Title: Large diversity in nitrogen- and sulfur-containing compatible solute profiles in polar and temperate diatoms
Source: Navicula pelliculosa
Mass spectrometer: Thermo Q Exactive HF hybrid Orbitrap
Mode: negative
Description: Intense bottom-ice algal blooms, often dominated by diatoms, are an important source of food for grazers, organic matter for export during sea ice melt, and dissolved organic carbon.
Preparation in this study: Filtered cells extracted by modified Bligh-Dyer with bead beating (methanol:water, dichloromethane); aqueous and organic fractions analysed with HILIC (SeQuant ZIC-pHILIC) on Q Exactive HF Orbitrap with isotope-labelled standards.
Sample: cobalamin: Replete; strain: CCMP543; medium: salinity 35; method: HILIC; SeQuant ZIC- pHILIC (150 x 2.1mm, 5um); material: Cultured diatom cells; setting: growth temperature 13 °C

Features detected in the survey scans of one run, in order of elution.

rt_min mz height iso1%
17.40 128.034 1.8e5 -
17.40 112.998 1.7e5 -
17.40 96.969 1.2e5 -
17.42 60.869 5.6e5 -
17.42 95.979 1.5e5 -
17.42 166.054 1.1e5 -
17.43 61.026 1.7e5 -
17.43 115.075 1.1e5 -
17.45 61.115 5.9e5 -
17.48 227.451 1.9e5 -
17.48 100.039 1.1e5 -
17.50 249.970 1.2e5 -
17.53 111.019 2.1e5 -
17.53 71.013 1.8e5 -
17.53 84.008 1.7e5 -
17.53 73.028 9.8e4 -
17.54 72.008 1.1e5 -
17.54 123.901 1.0e5 -
17.56 61.027 3.2e5 -
17.57 115.039 1.5e5 -
17.59 61.003 3.3e5 -
17.59 213.074 2.1e5 -
17.62 68.013 5.8e5 -
17.62 82.040 4.8e5 -
17.62 65.997 2.0e5 -
17.64 94.029 1.2e5 -
17.65 61.005 2.8e5 -
17.68 148.952 1.1e5 -
17.70 61.010 1.4e5 -
17.72 164.046 1.8e5 -
17.72 114.935 1.8e5 -
17.72 166.054 1.2e5 -
17.73 133.984 2.2e5 -
17.75 159.067 6.0e5 -
17.75 171.067 5.8e5 -
17.75 107.024 5.4e5 -
17.75 186.078 5.2e5 -
17.75 95.024 5.2e5 -
17.75 90.009 5.2e5 -
17.75 175.062 4.6e5 -
17.75 124.051 4.4e5 -
17.75 93.008 4.3e5 -
17.75 121.040 4.0e5 -
17.75 162.067 4.0e5 -
17.75 189.078 3.6e5 -
17.75 149.046 3.4e5 -
17.75 125.035 3.2e5 -
17.75 177.078 3.2e5 -
17.75 160.051 3.0e5 -
17.75 173.046 3.0e5 -
17.75 152.046 2.6e5 -
17.75 172.062 2.6e5 -
17.75 202.073 2.6e5 -
17.75 173.083 2.5e5 -
17.75 161.046 2.4e5 -
17.75 166.061 2.1e5 -
17.75 133.040 1.9e5 -
17.75 138.030 1.9e5 -
17.75 72.992 1.9e5 -
17.75 116.024 1.8e5 -
17.75 123.019 1.8e5 -
17.75 150.030 1.8e5 -
17.75 113.035 1.8e5 -
17.75 216.089 1.7e5 -
17.75 135.055 1.7e5 -
17.75 201.078 1.5e5 -
17.75 96.056 1.5e5 -
17.75 162.078 1.5e5 -
17.75 249.970 1.3e5 -
17.75 112.039 1.0e5 -
17.76 118.040 6.2e5 -
17.79 100.039 1.4e5 -
17.81 256.947 8.1e4 -
17.82 60.869 4.3e5 -
17.82 61.027 2.8e5 -
17.84 60.974 2.2e5 -
17.84 156.942 2.2e5 -
17.84 188.954 1.6e5 -
17.86 133.059 1.6e5 -
17.86 184.062 1.3e5 -
17.87 60.869 4.5e5 -
17.87 198.078 2.2e5 -
17.87 65.997 1.9e5 -
17.87 139.050 8.2e4 -
17.89 66.009 2.3e5 -
17.89 108.056 1.2e5 -
17.89 94.029 1.1e5 -
17.89 192.972 8.8e4 -
17.92 91.021 1.2e5 -
17.93 60.869 6.5e5 -
17.93 60.967 6.3e5 -
17.93 118.941 1.2e5 -
17.97 60.957 3.3e5 -
17.97 61.011 1.4e5 -
17.97 64.000 1.4e5 -
17.98 141.001 1.8e5 -
18.00 133.040 1.9e5 -
18.00 119.024 1.6e5 -
18.00 71.013 1.3e5 -
18.01 60.958 2.4e5 -
18.01 157.012 1.1e5 -
18.01 171.011 1.0e5 -
18.06 164.046 1.6e5 -
18.06 112.998 1.5e5 -
18.07 115.075 1.4e5 -
18.09 65.997 5.0e5 -
18.09 124.051 4.1e5 -
18.09 111.055 3.9e5 -
18.09 125.035 3.7e5 -
18.09 97.040 3.4e5 -
18.09 61.005 2.6e5 -
18.09 152.046 2.2e5 -
18.09 213.074 2.1e5 -
18.09 140.046 2.1e5 -
18.09 112.039 1.5e5 -
18.09 72.008 1.4e5 -
18.11 101.060 1.2e5 -
18.11 123.901 9.0e4 -
18.12 111.019 1.9e5 -
18.12 190.073 1.5e5 -
18.15 91.021 1.3e5 -
18.17 61.027 2.8e5 -
18.17 61.010 2.0e5 -
18.17 146.035 1.7e5 -
18.18 145.097 1.4e5 -
18.18 176.932 1.3e5 -
18.18 192.972 9.2e4 -
18.20 113.035 1.8e5 -
18.20 67.029 1.7e5 -
18.20 96.056 1.3e5 -
18.25 188.954 1.8e5 -
18.28 94.029 1.3e5 -
18.28 115.075 1.1e5 -
18.29 249.970 8.6e4 -
18.31 61.027 2.3e5 -
18.31 114.935 1.5e5 -
18.32 133.051 5.8e5 -
18.32 90.009 5.3e5 -
18.32 175.062 4.7e5 -
18.32 202.073 4.1e5 -
18.32 61.017 3.8e5 -
18.32 187.062 3.8e5 -
18.32 160.051 3.7e5 -
18.32 189.078 3.7e5 -
18.32 173.046 3.0e5 -
18.32 190.073 2.7e5 -
18.32 89.013 2.4e5 -
18.32 133.040 2.4e5 -
18.32 198.078 2.2e5 -
18.32 161.046 2.1e5 -
18.32 146.035 2.0e5 -
18.32 216.089 2.0e5 -
18.32 173.083 1.8e5 -
18.32 84.008 1.7e5 -
18.32 84.019 1.3e5 -
18.32 76.987 1.3e5 -
18.32 123.901 1.2e5 -
18.34 64.000 1.8e5 -
18.36 60.957 3.4e5 -
18.37 227.448 2.3e5 -
18.37 89.023 1.3e5 -
18.39 272.925 1.5e5 -
18.39 121.028 1.4e5 -
18.40 190.974 2.7e5 -
18.40 206.952 1.9e5 -
18.42 115.075 1.1e5 -
18.43 60.869 5.6e5 -
18.43 88.003 1.2e5 -
18.45 61.005 2.3e5 -
18.45 101.060 1.4e5 -
18.45 96.969 1.3e5 -
18.45 249.970 1.2e5 -
18.45 100.039 9.8e4 -
18.45 191.975 9.4e4 -
18.46 227.452 2.0e5 -
18.46 337.906 1.2e5 -
18.50 141.001 1.8e5 -
18.51 166.054 1.3e5 -
18.53 61.003 2.5e5 -
18.54 188.954 1.3e5 -
18.56 173.083 1.6e5 -
18.57 108.019 4.0e5 -
18.57 65.997 3.6e5 -
18.57 120.019 1.5e5 -
18.57 91.021 1.3e5 -
18.57 140.046 1.3e5 -
18.57 107.037 1.2e5 -
18.57 115.039 1.2e5 -
18.57 113.035 1.0e5 -
18.57 191.093 9.1e4 -
18.59 146.035 1.5e5 -
18.59 119.060 8.7e4 -
18.60 157.012 1.1e5 -
18.62 135.055 1.8e5 -
18.62 123.901 1.2e5 -
18.62 272.925 1.1e5 -
18.65 214.080 2.6e5 -
18.65 112.998 1.6e5 -
18.65 114.935 1.5e5 -
18.65 115.075 1.3e5 -
18.67 87.019 1.8e5 -
18.67 138.019 9.3e4 -
18.68 84.008 1.6e5 -
18.71 113.035 2.1e5 -
18.71 216.089 1.6e5 -
18.71 184.062 1.6e5 -
18.71 89.013 1.5e5 -
18.71 138.030 1.2e5 -
18.71 94.992 9.4e4 -
18.73 201.078 1.6e5 -
18.74 195.086 2.3e5 -
18.74 133.984 1.7e5 -
18.74 117.018 1.3e5 -
18.79 121.028 1.6e5 -
18.79 91.021 1.3e5 -
18.80 60.974 1.7e5 -
18.80 89.023 1.2e5 -
18.82 118.040 6.0e5 -
18.82 110.024 1.3e5 -
18.83 98.955 1.0e5 -
18.85 61.027 3.1e5 -
18.85 214.080 2.1e5 -
18.85 72.992 1.4e5 -
18.85 249.970 1.3e5 -
18.86 60.978 2.0e5 -
18.86 178.059 1.3e5 -
18.88 61.017 6.0e5 -
18.88 66.009 4.5e5 -
18.88 156.077 2.0e5 -
18.88 271.075 2.0e5 -
18.88 337.906 1.6e5 -
18.89 60.869 5.4e5 -
18.89 171.067 4.1e5 -
18.89 108.019 3.7e5 -
18.89 189.078 3.5e5 -
18.89 187.062 2.8e5 -
18.89 137.035 2.7e5 -
18.89 69.008 2.5e5 -
18.89 161.046 2.5e5 -
18.89 164.046 2.5e5 -
18.89 172.062 1.8e5 -
18.89 94.029 1.8e5 -
18.89 146.035 1.7e5 -
18.89 166.061 1.6e5 -
18.89 67.029 1.6e5 -
18.89 135.055 1.2e5 -
18.89 183.067 1.1e5 -
18.89 108.056 1.1e5 -
18.91 61.017 6.3e5 -
18.92 206.952 1.4e5 -
18.92 143.107 1.3e5 -
18.94 174.107 4.8e5 -
18.95 72.008 1.7e5 -
18.95 107.037 1.2e5 -
18.97 60.979 2.8e5 -
18.97 173.046 2.0e5 -
18.97 133.040 1.9e5 -
18.97 71.013 1.5e5 -
18.97 134.071 1.3e5 -
18.97 110.043 1.2e5 -
18.97 311.068 9.7e4 -
18.99 227.450 1.8e5 -
18.99 96.969 1.1e5 -
19.02 61.027 2.7e5 -
19.02 135.944 1.5e5 -
19.03 213.084 4.0e5 -
19.05 253.077 2.1e5 -
19.05 337.907 1.3e5 -
19.05 117.018 1.2e5 -
19.06 229.062 1.6e5 -
19.06 114.935 1.5e5 -
19.06 101.060 1.3e5 -
19.06 85.028 9.4e4 -
19.08 128.034 1.7e5 -
19.08 115.075 1.4e5 -
19.12 61.027 3.3e5 -
19.12 152.046 2.6e5 -
19.12 143.107 1.3e5 -
19.15 174.101 1.2e5 -
19.15 165.077 9.4e4 -
19.17 60.957 3.2e5 -
19.18 60.974 1.7e5 -
19.20 61.011 1.3e5 -
19.21 60.869 5.6e5 -
19.21 61.998 2.3e5 -
19.23 121.029 1.7e5 -
19.23 115.039 1.3e5 -
19.25 88.003 1.6e5 -
19.25 72.008 1.4e5 -
19.25 73.028 1.3e5 -
19.26 98.955 1.2e5 -
19.26 227.450 1.1e5 -
19.28 175.062 6.3e5 -
19.28 133.051 6.1e5 -
19.28 159.067 5.8e5 -
19.28 93.008 5.2e5 -
19.28 189.078 5.0e5 -
19.28 149.046 4.8e5 -
19.28 162.067 4.7e5 -
19.28 147.067 4.5e5 -
19.28 121.040 4.3e5 -
19.28 119.024 3.9e5 -
19.28 186.078 3.9e5 -
19.28 116.024 3.6e5 -
19.28 160.051 3.6e5 -
19.28 216.089 3.5e5 -
19.28 202.073 3.3e5 -
19.28 133.040 3.3e5 -
19.28 173.046 3.3e5 -
19.28 198.078 3.2e5 -
19.28 172.062 3.1e5 -
19.28 144.056 3.1e5 -
19.28 146.035 2.7e5 -
19.28 161.046 2.4e5 -
19.28 146.072 2.3e5 -
19.28 96.056 1.9e5 -
19.28 87.044 1.4e5 -
19.28 164.082 1.2e5 -
19.29 107.024 6.1e5 -
19.29 65.997 6.1e5 -
19.29 150.066 5.7e5 -
19.29 107.043 4.6e5 -
19.29 108.019 4.4e5 -
19.29 69.008 3.0e5 -
19.29 139.050 2.4e5 -
19.29 140.046 2.0e5 -
19.29 110.043 1.4e5 -
19.29 96.969 1.4e5 -
19.29 192.972 1.2e5 -
19.31 108.056 1.2e5 -
19.32 100.003 1.0e5 -
19.34 61.027 3.6e5 -
19.35 188.954 1.7e5 -
19.35 171.012 1.6e5 -
19.37 61.017 6.1e5 -
19.37 227.445 1.5e5 -
19.40 283.637 1.1e5 -
19.43 138.066 3.9e5 -
19.43 98.035 1.1e5 -
19.45 91.021 1.1e5 -
19.45 96.969 1.1e5 -
19.45 89.023 1.1e5 -
19.46 60.869 4.8e5 -
19.48 76.987 1.8e5 -
19.49 138.030 1.3e5 -
19.51 164.046 2.9e5 -
19.51 89.013 2.2e5 -
19.51 190.073 2.2e5 -
19.51 174.067 2.0e5 -
19.51 120.019 1.8e5 -
19.51 165.078 1.5e5 -
19.51 119.060 1.1e5 -
19.52 213.074 2.1e5 -
19.52 188.954 1.4e5 -
19.54 60.869 3.9e5 -
19.54 187.062 3.0e5 -
19.54 216.089 1.7e5 -
19.54 94.029 1.6e5 -
19.54 108.039 1.5e5 -
19.54 142.040 1.3e5 -
19.55 130.040 6.4e5 -
19.55 110.035 4.5e5 -
19.55 175.062 4.4e5 -
19.55 177.078 2.5e5 -
19.55 255.233 2.4e5 -
19.55 198.078 2.1e5 -
19.55 173.083 1.8e5 -
19.55 108.056 1.8e5 -
19.55 134.071 1.6e5 -
19.55 191.093 1.2e5 -
19.55 185.083 1.1e5 -
19.57 162.067 3.8e5 -
19.57 111.055 3.8e5 -
19.57 238.949 1.8e5 -
19.57 150.030 1.8e5 -
19.57 337.907 1.2e5 -
19.59 61.027 3.0e5 -
19.59 225.089 1.4e5 -
19.59 84.008 1.0e5 -
19.59 87.044 9.8e4 -
19.60 60.974 1.9e5 -
19.60 111.008 8.0e4 -
19.62 214.081 2.1e5 -
19.63 61.009 1.6e5 -
19.63 112.039 1.1e5 -
19.66 61.017 5.4e5 -
19.66 89.013 1.6e5 -
19.68 71.013 1.4e5 -
19.68 110.024 1.4e5 -
19.68 178.062 1.1e5 -
19.68 161.083 8.6e4 -
19.69 164.082 1.4e5 -
19.69 88.003 1.4e5 -
19.71 96.969 1.2e5 -
19.73 60.957 2.7e5 -
19.73 64.000 1.4e5 -
19.74 65.997 4.8e5 -
19.74 82.040 4.1e5 -
19.74 113.035 3.0e5 -
19.74 111.019 2.8e5 -
